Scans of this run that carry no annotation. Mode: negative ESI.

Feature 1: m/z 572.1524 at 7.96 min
396.120 | 999
295.069 | 458
193.038 | 302
312.947 | 242
131.034 | 181
175.028 | 181
378.099 | 181
402.996 | 181
176.935 | 121
193.029 | 121
290.973 | 121
397.108 | 121
408.001 | 121
410.987 | 121
494.111 | 121
73.032 | 60
78.957 | 60
96.971 | 60
113.019 | 60
224.104 | 60
235.042 | 60
277.059 | 60

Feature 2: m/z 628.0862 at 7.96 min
323.029 | 999
211.007 | 579
530.088 | 579
96.974 | 463
384.982 | 463
78.960 | 348
402.998 | 348
531.075 | 348
322.030 | 232
378.107 | 232
401.995 | 232
516.032 | 232
517.028 | 232
548.090 | 232
610.891 | 232
193.033 | 116
256.085 | 116
259.021 | 116
272.951 | 116
295.066 | 116
304.060 | 116
304.984 | 116

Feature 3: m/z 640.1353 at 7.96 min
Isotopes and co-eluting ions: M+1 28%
553.102 | 999
402.996 | 666
628.058 | 666
628.083 | 666
78.956 | 333
96.970 | 333
261.122 | 333
289.037 | 333
290.961 | 333
307.073 | 333
323.022 | 333
346.056 | 333
358.094 | 333
367.030 | 333
402.979 | 333
432.904 | 333
524.902 | 333
530.085 | 333
542.018 | 333
542.050 | 333
543.029 | 333
560.179 | 333

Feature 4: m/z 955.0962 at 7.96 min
955.092 | 999
866.134 | 94
822.121 | 71
403.001 | 47
610.040 | 47
822.141 | 47
866.109 | 47
289.030 | 24
426.008 | 24
640.131 | 24
822.081 | 24
856.982 | 24
857.102 | 24
866.081 | 24
866.176 | 24
866.358 | 24
936.833 | 24

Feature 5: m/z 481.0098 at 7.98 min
158.928 | 999
444.947 | 754
383.000 | 523
78.960 | 201
401.021 | 177
238.890 | 82
256.961 | 82
332.918 | 82
96.970 | 66
176.930 | 66
364.990 | 66
445.955 | 66
462.956 | 66
256.904 | 49
272.086 | 49
304.062 | 49
306.077 | 49
332.936 | 49
426.937 | 49
462.984 | 49
128.037 | 33
143.049 | 33

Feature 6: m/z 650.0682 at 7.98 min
650.060 | 999
323.029 | 679
326.029 | 196
384.979 | 96
402.993 | 96
78.962 | 72
111.020 | 48
158.924 | 48
211.003 | 48
305.009 | 48
308.007 | 48
328.049 | 48
337.043 | 48
384.968 | 48
405.991 | 48
505.976 | 48
505.998 | 48
570.124 | 48
582.548 | 48
634.070 | 48
648.026 | 48
110.984 | 24

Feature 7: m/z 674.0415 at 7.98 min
652.042 | 999
408.004 | 432
656.024 | 432
429.994 | 259
304.967 | 173
304.984 | 173
322.994 | 173
323.032 | 173
326.961 | 173
328.039 | 173
402.987 | 173
406.932 | 173
509.944 | 173
509.957 | 173
516.974 | 173
576.058 | 173
96.968 | 86
304.055 | 86
369.106 | 86
381.975 | 86
393.008 | 86
408.995 | 86

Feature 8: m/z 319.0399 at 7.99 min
96.968 | 999
78.961 | 344
134.028 | 90
73.028 | 45
101.022 | 45
140.972 | 45
59.012 | 22
59.017 | 22
62.962 | 22
73.033 | 22
111.011 | 22
120.009 | 22
122.967 | 22
155.018 | 22
221.062 | 22
238.881 | 22
301.036 | 22

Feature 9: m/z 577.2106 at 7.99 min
176.935 | 999
403.001 | 686
384.979 | 683
158.926 | 272
323.032 | 246
352.962 | 245
78.961 | 197
111.020 | 197
96.968 | 148
208.983 | 148
254.985 | 148
272.960 | 148
305.028 | 148
533.007 | 148
533.030 | 148
197.056 | 98
244.924 | 98
254.998 | 98
324.038 | 98
338.055 | 98
385.992 | 98
171.082 | 49

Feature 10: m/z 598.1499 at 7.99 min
402.996 | 999
323.024 | 439
579.022 | 397
254.989 | 275
384.993 | 80
305.014 | 73
158.926 | 60
111.024 | 49
403.998 | 40
78.961 | 23
290.973 | 21

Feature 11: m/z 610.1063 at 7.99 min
610.110 | 999
271.058 | 995
253.045 | 598
579.026 | 505
402.996 | 361
338.045 | 269
272.083 | 256
306.077 | 239
303.034 | 211
304.067 | 171
305.036 | 137
323.027 | 137
225.051 | 103
337.012 | 103
592.093 | 103
128.040 | 69
209.058 | 69
241.030 | 69
254.985 | 69
272.063 | 69
272.107 | 69
287.024 | 69

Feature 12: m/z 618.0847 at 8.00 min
176.935 | 999
618.091 | 994
402.990 | 799
158.928 | 400
176.920 | 400
306.062 | 400
338.045 | 400
377.995 | 400
393.997 | 400
441.967 | 400
611.134 | 400
611.203 | 400
78.956 | 200
197.059 | 200
253.050 | 200
254.056 | 200
267.022 | 200
272.081 | 200
279.032 | 200
304.055 | 200
305.041 | 200
319.064 | 200

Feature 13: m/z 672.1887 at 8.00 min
672.192 | 999
304.055 | 749
306.082 | 500
338.050 | 500
367.122 | 500
402.996 | 500
403.995 | 500
272.086 | 250
618.073 | 250
654.053 | 250

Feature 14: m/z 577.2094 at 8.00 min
176.935 | 999
254.989 | 485
402.984 | 383
158.928 | 200
352.968 | 178
96.968 | 126
323.022 | 126
384.982 | 100
78.960 | 75
305.014 | 75
384.963 | 75
533.004 | 75
96.976 | 50
111.016 | 50
208.989 | 50
336.976 | 50
352.986 | 50
353.980 | 50
401.015 | 50
403.995 | 50
533.027 | 50
164.993 | 25

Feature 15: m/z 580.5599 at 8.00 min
402.996 | 999
404.998 | 549
323.024 | 508
254.991 | 246
579.026 | 244
403.998 | 222
325.030 | 174
158.926 | 112
324.025 | 92
111.020 | 80
305.014 | 76
256.997 | 74
384.982 | 73
78.962 | 65
255.993 | 56
96.968 | 42
272.953 | 38
386.995 | 35
385.989 | 28
307.024 | 27
306.023 | 27
290.975 | 21

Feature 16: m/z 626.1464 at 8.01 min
424.974 | 999
626.155 | 489
433.091 | 311
527.939 | 311
527.975 | 311
78.960 | 249
429.991 | 249
304.057 | 125
312.942 | 125
383.115 | 125
401.108 | 125
402.973 | 125
467.077 | 125
509.947 | 125
607.918 | 125
96.963 | 62
96.972 | 62
269.079 | 62
272.086 | 62
273.076 | 62
290.956 | 62
306.075 | 62

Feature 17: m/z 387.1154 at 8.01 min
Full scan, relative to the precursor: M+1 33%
96.972 | 999
78.960 | 473
126.059 | 160
199.110 | 153
271.132 | 78
289.144 | 42
387.116 | 32
191.027 | 26

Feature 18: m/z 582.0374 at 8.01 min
406.003 | 999
582.032 | 808
404.998 | 630
404.001 | 483
324.028 | 381
402.993 | 324
326.032 | 312
158.924 | 282
254.991 | 248
256.997 | 244
325.030 | 234
323.029 | 177
78.961 | 113
387.993 | 106
255.984 | 93
306.021 | 93
257.996 | 82
111.024 | 76
386.992 | 63
385.981 | 61
160.930 | 47
307.027 | 44

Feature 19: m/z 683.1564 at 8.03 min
683.158 | 999
378.096 | 334
376.080 | 235
344.104 | 154
306.077 | 139
410.067 | 97
326.098 | 80
665.154 | 37
488.950 | 33
272.093 | 29
554.110 | 26
586.999 | 25
605.295 | 24
261.129 | 17
304.060 | 17
338.042 | 16
360.091 | 13
128.037 | 10
160.008 | 10
175.019 | 10
358.073 | 10
402.001 | 10

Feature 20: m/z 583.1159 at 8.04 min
158.928 | 999
78.958 | 412
111.020 | 380
406.994 | 262
404.990 | 213
323.029 | 192
384.979 | 190
272.960 | 156
256.994 | 125
290.963 | 125
325.030 | 125
387.116 | 125
402.998 | 125
405.994 | 100
176.933 | 75
192.992 | 75
254.996 | 75
305.018 | 75
326.031 | 75
327.034 | 75
383.993 | 75
403.983 | 75

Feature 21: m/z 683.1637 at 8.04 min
683.165 | 999
378.093 | 521
376.077 | 246
344.106 | 233
306.075 | 141
410.064 | 99
326.097 | 88
665.143 | 39
272.086 | 31
338.042 | 31
554.113 | 31
254.079 | 23
328.044 | 23
358.070 | 23
488.940 | 23
128.034 | 15
257.078 | 15
261.126 | 15
288.070 | 15
304.052 | 15
306.102 | 15
328.064 | 15

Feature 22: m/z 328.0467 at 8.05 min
111.010 | 999
110.026 | 820
266.047 | 639
328.049 | 558
222.060 | 465
154.998 | 306
128.037 | 289
172.041 | 226
96.970 | 225
43.000 | 205
154.034 | 114
240.044 | 114
67.018 | 86
78.957 | 86
155.014 | 86
178.074 | 86
238.054 | 86
85.029 | 57
136.987 | 57
137.005 | 57
178.047 | 57
178.062 | 57

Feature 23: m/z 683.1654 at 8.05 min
683.158 | 999
378.096 | 406
376.085 | 195
306.075 | 192
344.114 | 151
665.161 | 82
410.064 | 81
326.102 | 77
554.113 | 43
158.926 | 40
254.079 | 40
176.933 | 32
381.980 | 32
401.122 | 32
433.108 | 32
605.284 | 32
269.951 | 24
272.095 | 24
435.120 | 24
585.998 | 24
128.032 | 16
143.049 | 16

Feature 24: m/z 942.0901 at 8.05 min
924.125 | 999
683.176 | 632
924.159 | 437
844.135 | 350
376.074 | 262
408.024 | 262
344.104 | 175
376.096 | 175
426.008 | 175
426.026 | 175
843.845 | 175
843.996 | 175
844.935 | 175
939.149 | 175
939.188 | 175
254.074 | 87
261.133 | 87
304.065 | 87
306.062 | 87
378.088 | 87
410.061 | 87
515.065 | 87

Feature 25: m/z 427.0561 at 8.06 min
158.926 | 999
329.040 | 797
304.052 | 714
78.962 | 585
128.035 | 526
135.053 | 457
143.044 | 337
272.083 | 260
306.060 | 253
134.051 | 237
328.054 | 222
160.008 | 184
179.044 | 184
197.054 | 184
226.083 | 184
409.012 | 184
272.951 | 147
347.056 | 147
96.967 | 110
105.997 | 110
153.070 | 110
162.003 | 110

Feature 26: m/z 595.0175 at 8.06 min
352.970 | 999
176.937 | 494
254.989 | 285
96.968 | 228
576.999 | 228
396.114 | 171
400.976 | 171
578.022 | 171
131.034 | 114
158.922 | 114
272.993 | 114
295.059 | 114
402.984 | 114
418.979 | 114
78.956 | 57
128.040 | 57
175.015 | 57
175.034 | 57
193.025 | 57
208.973 | 57
270.974 | 57
277.040 | 57

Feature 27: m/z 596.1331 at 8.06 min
176.932 | 999
433.097 | 999
254.987 | 484
272.086 | 484
352.957 | 484
401.139 | 484
467.099 | 484
96.967 | 323
254.996 | 323
271.944 | 323
272.937 | 323
304.050 | 323
338.045 | 323
352.981 | 323
353.964 | 323
383.112 | 323
415.087 | 323
576.999 | 323
577.995 | 323
578.009 | 323
96.977 | 161
128.030 | 161

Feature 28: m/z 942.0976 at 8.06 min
572.149 | 999
396.112 | 323
652.085 | 232
924.121 | 100
652.118 | 99
175.028 | 50
295.069 | 50
397.113 | 50
512.110 | 50
573.127 | 50
636.028 | 50
636.049 | 50
652.154 | 50
924.095 | 50
113.020 | 25
157.010 | 25
193.031 | 25
193.042 | 25
254.976 | 25
378.104 | 25
408.015 | 25
426.011 | 25

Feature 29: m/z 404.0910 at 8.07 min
158.924 | 999
78.958 | 644
111.022 | 280
112.023 | 198
385.986 | 147
272.960 | 136
273.959 | 113
96.972 | 65
306.025 | 59
324.033 | 44
212.022 | 40
155.049 | 40
176.935 | 37
160.925 | 36
211.003 | 29
159.928 | 27
193.994 | 25
128.035 | 23
174.984 | 21

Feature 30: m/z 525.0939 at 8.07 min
304.060 | 999
272.093 | 332
96.961 | 266
86.024 | 199
158.926 | 199
128.037 | 133
142.057 | 133
143.045 | 133
153.070 | 133
176.937 | 133
220.019 | 133
243.063 | 133
254.083 | 133
305.055 | 133
444.964 | 133
507.013 | 133
525.089 | 133
105.994 | 66
111.005 | 66
120.010 | 66
124.039 | 66
134.042 | 66

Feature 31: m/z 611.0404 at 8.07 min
611.047 | 999
254.994 | 719
111.017 | 632
176.932 | 632
306.070 | 632
272.088 | 505
305.031 | 505
384.979 | 505
287.003 | 379
304.060 | 379
323.034 | 379
352.957 | 379
499.018 | 379
78.957 | 253
112.022 | 253
158.928 | 253
211.003 | 253
253.050 | 253
254.050 | 253
271.060 | 253
272.060 | 253
305.043 | 253

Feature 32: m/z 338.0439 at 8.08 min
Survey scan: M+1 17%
78.956 | 999
74.026 | 500
86.031 | 500
96.971 | 500
112.014 | 500
128.034 | 500
143.045 | 500
176.935 | 500

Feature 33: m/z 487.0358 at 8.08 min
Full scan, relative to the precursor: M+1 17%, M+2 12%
181.965 | 999
78.962 | 718
158.924 | 509
96.970 | 315
366.019 | 315
147.983 | 237
150.039 | 237
400.000 | 237
128.037 | 158
179.955 | 158
254.079 | 158
290.963 | 158
316.042 | 158
344.041 | 158
368.022 | 158
120.009 | 79
135.961 | 79
146.042 | 79
153.972 | 79
179.944 | 79
189.984 | 79
213.921 | 79

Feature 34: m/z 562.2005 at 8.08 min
562.207 | 999
176.932 | 733
544.182 | 557
269.960 | 362
447.184 | 294
158.922 | 261
381.991 | 209
433.155 | 209
500.161 | 209
128.038 | 157
254.987 | 157
323.027 | 157
384.985 | 157
403.148 | 157
429.161 | 157
518.202 | 157
78.957 | 104
96.970 | 104
185.052 | 104
199.081 | 104
236.983 | 104
241.010 | 104

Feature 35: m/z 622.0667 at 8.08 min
176.932 | 999
158.931 | 292
254.994 | 292
111.023 | 241
352.965 | 241
402.984 | 241
78.962 | 145
96.971 | 145
192.992 | 145
272.958 | 145
323.039 | 145
134.047 | 96
174.978 | 96
290.961 | 96
304.023 | 96
305.016 | 96
305.031 | 96
328.054 | 96
352.944 | 96
384.977 | 96
384.996 | 96
403.986 | 96

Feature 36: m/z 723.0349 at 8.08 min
723.036 | 999
625.058 | 530
306.077 | 75
338.042 | 75
384.988 | 75
319.044 | 56
524.120 | 56
611.040 | 56
705.010 | 56
111.020 | 37
272.079 | 37
305.028 | 37
318.856 | 37
416.081 | 37
417.011 | 37
418.105 | 37
626.039 | 37
629.049 | 37
643.071 | 37
643.089 | 37
691.003 | 37
691.025 | 37

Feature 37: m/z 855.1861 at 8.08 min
855.182 | 999
775.220 | 350
625.062 | 52
723.036 | 52
111.024 | 26
498.152 | 26
524.107 | 26
599.178 | 26
776.199 | 26
776.242 | 26
175.027 | 13
318.861 | 13
339.079 | 13
384.979 | 13
458.045 | 13
599.209 | 13
611.037 | 13
723.062 | 13
723.160 | 13
723.240 | 13
772.758 | 13
837.299 | 13

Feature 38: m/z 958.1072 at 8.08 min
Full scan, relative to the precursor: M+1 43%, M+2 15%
958.100 | 999
855.153 | 62
855.186 | 62
629.056 | 50
860.136 | 37
775.236 | 25
860.107 | 25
402.009 | 12
549.087 | 12
634.049 | 12
723.021 | 12
723.160 | 12
775.205 | 12
855.108 | 12
856.172 | 12
940.071 | 12
955.041 | 12

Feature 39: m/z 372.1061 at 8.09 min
78.957 | 999
96.968 | 999
158.924 | 999
243.043 | 999
127.051 | 500
128.027 | 500
236.898 | 500
237.901 | 500
256.121 | 500
274.143 | 500
336.798 | 500

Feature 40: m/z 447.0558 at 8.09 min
326.039 | 999
115.001 | 599
328.059 | 599
78.958 | 400
96.971 | 400
128.040 | 400
143.049 | 400
236.073 | 400
272.081 | 400
294.073 | 400
306.077 | 400
78.963 | 200
148.986 | 200
154.019 | 200
171.073 | 200
176.932 | 200
179.042 | 200
181.052 | 200
194.947 | 200
203.057 | 200
219.038 | 200
236.053 | 200

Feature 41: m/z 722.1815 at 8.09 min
722.182 | 999
625.051 | 237
664.118 | 237
383.118 | 142
306.087 | 95
318.871 | 95
415.096 | 95
449.082 | 95
526.926 | 95
643.071 | 95
175.014 | 47
238.875 | 47
305.019 | 47
318.843 | 47
337.043 | 47
384.982 | 47
408.007 | 47
415.110 | 47
416.979 | 47
417.097 | 47
593.129 | 47
611.002 | 47

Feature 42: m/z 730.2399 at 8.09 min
730.240 | 999
722.171 | 166
723.043 | 166
318.856 | 83
327.042 | 83
340.835 | 83
383.124 | 83
384.977 | 83
408.001 | 83
426.008 | 83
625.027 | 83
625.051 | 83
686.169 | 83
712.244 | 83
722.994 | 83
723.179 | 83

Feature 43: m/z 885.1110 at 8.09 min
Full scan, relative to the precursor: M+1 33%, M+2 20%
885.107 | 999
730.255 | 33
407.993 | 17
538.047 | 17
750.049 | 17
867.074 | 17
402.018 | 8
425.997 | 8
476.091 | 8
482.944 | 8
723.017 | 8
787.108 | 8
798.082 | 8
805.163 | 8
867.123 | 8
882.296 | 8
882.346 | 8

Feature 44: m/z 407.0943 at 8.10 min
128.035 | 999
238.078 | 394
96.970 | 334
78.956 | 267
78.963 | 267
127.051 | 200
232.976 | 200
239.070 | 200
274.096 | 200
145.064 | 133
146.050 | 133
158.926 | 133
160.930 | 133
176.932 | 133
194.092 | 133
199.074 | 133
231.090 | 133
256.092 | 133
257.080 | 133
372.109 | 133
111.016 | 67
115.001 | 67

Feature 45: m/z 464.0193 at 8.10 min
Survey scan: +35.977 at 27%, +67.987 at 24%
143.047 | 999
158.924 | 999
384.985 | 999
78.957 | 666
96.965 | 666
166.975 | 666
254.000 | 666
445.949 | 666
462.104 | 666
112.042 | 333
143.053 | 333
175.012 | 333
190.018 | 333
272.946 | 333
287.996 | 333
333.921 | 333
343.010 | 333
344.044 | 333
352.915 | 333
365.938 | 333
385.001 | 333
421.946 | 333

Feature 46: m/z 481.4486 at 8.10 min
306.079 | 999
143.047 | 334
158.926 | 334
272.086 | 334
179.048 | 267
160.005 | 200
176.937 | 200
254.076 | 200
304.064 | 200
78.957 | 134
115.002 | 134
128.041 | 134
175.019 | 134
181.090 | 134
197.057 | 134
210.087 | 134
238.156 | 134
401.015 | 134
438.258 | 134
445.955 | 134
74.017 | 67
86.019 | 67

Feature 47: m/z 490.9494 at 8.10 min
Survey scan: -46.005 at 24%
306.082 | 999
378.908 | 999
272.093 | 749
78.963 | 500
158.928 | 500
202.927 | 500
254.076 | 500
288.060 | 500
360.900 | 500
472.920 | 500
96.964 | 250
128.029 | 250
166.977 | 250
179.050 | 250
210.083 | 250
256.954 | 250
272.079 | 250
282.899 | 250
298.929 | 250
298.953 | 250
314.976 | 250
323.032 | 250

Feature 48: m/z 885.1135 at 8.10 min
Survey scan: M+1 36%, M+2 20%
885.110 | 999
407.998 | 42
402.990 | 32
426.014 | 21
533.023 | 21
538.037 | 21
538.060 | 21
798.053 | 21
867.094 | 21
882.345 | 21
129.018 | 11
176.930 | 11
176.943 | 11
216.924 | 11
254.980 | 11
323.019 | 11
356.984 | 11
458.071 | 11
482.949 | 11
538.070 | 11
556.060 | 11
577.005 | 11

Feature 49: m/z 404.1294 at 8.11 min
78.961 | 999
158.928 | 973
111.018 | 315
128.037 | 254
112.023 | 238
385.989 | 168
273.962 | 168
272.953 | 158
306.018 | 156
96.970 | 134
146.045 | 134
160.932 | 61
257.078 | 52
324.027 | 45
176.941 | 33
239.061 | 31
192.992 | 30
145.062 | 29
80.964 | 23
127.051 | 23
159.934 | 23
174.982 | 23

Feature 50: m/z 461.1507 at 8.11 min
128.037 | 999
158.929 | 675
78.959 | 599
111.018 | 452
185.056 | 324
112.022 | 230
314.099 | 184
385.986 | 184
461.147 | 184
239.059 | 138
273.952 | 138
306.025 | 138
362.811 | 138
403.992 | 138
443.134 | 138
96.971 | 92
111.029 | 92
146.054 | 92
160.927 | 92
185.073 | 92
192.982 | 92
272.951 | 92

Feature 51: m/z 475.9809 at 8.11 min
96.970 | 999
194.945 | 488
176.939 | 390
78.959 | 293
185.054 | 293
128.033 | 195
146.050 | 195
290.961 | 195
296.081 | 195
389.065 | 195
194.956 | 98
210.986 | 98
280.030 | 98
300.033 | 98
314.089 | 98
324.000 | 98
332.113 | 98
357.087 | 98
385.983 | 98
443.137 | 98
461.156 | 98

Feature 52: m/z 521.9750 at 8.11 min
408.007 | 999
254.940 | 750
402.003 | 750
78.957 | 500
96.958 | 500
158.926 | 500
176.937 | 500
378.919 | 500
424.004 | 500
426.023 | 500
490.946 | 500
192.992 | 250
272.090 | 250
272.946 | 250
278.891 | 250
304.035 | 250
304.052 | 250
323.017 | 250
328.036 | 250
392.999 | 250
402.981 | 250
402.998 | 250

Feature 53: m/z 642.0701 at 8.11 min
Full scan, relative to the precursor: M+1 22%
78.958 | 999
611.043 | 999
642.073 | 999
111.018 | 666
272.955 | 666
305.018 | 666
338.042 | 666
362.043 | 666
408.018 | 666
429.985 | 666
433.108 | 666
522.044 | 666
544.021 | 666
586.559 | 666
593.105 | 666
611.064 | 666
96.968 | 333
111.027 | 333
150.041 | 333
158.917 | 333
174.987 | 333
192.986 | 333

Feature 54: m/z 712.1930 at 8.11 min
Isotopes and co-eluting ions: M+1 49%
712.198 | 999
405.108 | 421
402.995 | 202
407.136 | 202
694.164 | 135
694.194 | 135
306.077 | 67
323.027 | 67
344.052 | 67
355.117 | 67
373.126 | 67
402.976 | 67
406.951 | 67
429.973 | 67
439.088 | 67
482.962 | 67
490.940 | 67
596.714 | 67
614.058 | 67
643.056 | 67

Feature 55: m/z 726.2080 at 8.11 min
726.197 | 999
708.210 | 246
712.195 | 246
450.116 | 164
579.141 | 164
628.051 | 164
712.221 | 164
128.035 | 82
339.076 | 82
402.964 | 82
407.104 | 82
407.130 | 82
450.122 | 82
542.891 | 82
579.154 | 82
597.132 | 82
606.076 | 82
627.924 | 82
628.005 | 82
682.155 | 82
708.244 | 82
709.194 | 82

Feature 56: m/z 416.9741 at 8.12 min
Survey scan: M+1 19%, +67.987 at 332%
78.958 | 999
176.937 | 865
158.924 | 394
96.972 | 265
300.854 | 91
59.017 | 61
282.854 | 61
318.841 | 61
318.986 | 61
111.010 | 30
128.034 | 30
146.042 | 30
150.973 | 30
192.992 | 30
238.899 | 30
282.831 | 30
298.846 | 30
300.834 | 30
300.973 | 30
318.851 | 30
362.926 | 30
384.977 | 30

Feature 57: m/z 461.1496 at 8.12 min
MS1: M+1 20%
128.037 | 999
185.054 | 946
78.960 | 306
176.935 | 269
296.088 | 215
141.062 | 161
203.067 | 161
332.108 | 161
461.144 | 161
96.971 | 108
141.074 | 108
146.044 | 108
158.926 | 108
239.075 | 108
290.961 | 108
314.096 | 108
363.028 | 108
425.098 | 108
443.132 | 108
167.043 | 54
192.998 | 54
210.995 | 54

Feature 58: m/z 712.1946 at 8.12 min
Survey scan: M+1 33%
405.097 | 999
407.116 | 999
540.044 | 666
614.052 | 666
306.080 | 333
426.017 | 333
439.097 | 333
515.155 | 333
600.947 | 333
638.011 | 333
638.146 | 333

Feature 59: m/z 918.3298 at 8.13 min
918.329 | 999
620.024 | 93
482.956 | 21
601.998 | 21
915.419 | 21
271.106 | 11
272.953 | 11
407.996 | 11
408.978 | 11
505.995 | 11
522.028 | 11
586.196 | 11
602.012 | 11
621.004 | 11
712.161 | 11
746.229 | 11
843.307 | 11

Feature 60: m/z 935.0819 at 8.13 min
935.080 | 999
918.308 | 367
918.283 | 275
620.000 | 184
629.063 | 184
837.088 | 184
271.099 | 92
915.415 | 92
917.035 | 92
918.368 | 92
919.343 | 92
932.088 | 92

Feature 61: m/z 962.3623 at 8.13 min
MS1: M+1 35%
962.367 | 999
918.334 | 83
935.080 | 83
482.981 | 42
826.252 | 42
918.308 | 42

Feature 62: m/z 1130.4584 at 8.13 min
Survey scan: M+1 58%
1130.447 | 999
962.341 | 72
962.394 | 54
962.293 | 18
1126.854 | 18
1126.925 | 18

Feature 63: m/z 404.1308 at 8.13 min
158.930 | 999
78.961 | 989
111.022 | 334
112.026 | 281
385.986 | 263
128.040 | 193
273.964 | 185
272.963 | 140
306.028 | 122
324.033 | 103
146.051 | 102
160.929 | 70
96.975 | 63
239.072 | 60
159.932 | 47
290.980 | 47
193.996 | 37
274.963 | 37
291.975 | 37
386.995 | 37
80.966 | 28
113.026 | 28

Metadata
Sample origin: Homo sapiens
Acquired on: ABI Sciex 6600 TripleTOF
Genotype: circLARP2 knockout
Material: Cultured cells
Strain: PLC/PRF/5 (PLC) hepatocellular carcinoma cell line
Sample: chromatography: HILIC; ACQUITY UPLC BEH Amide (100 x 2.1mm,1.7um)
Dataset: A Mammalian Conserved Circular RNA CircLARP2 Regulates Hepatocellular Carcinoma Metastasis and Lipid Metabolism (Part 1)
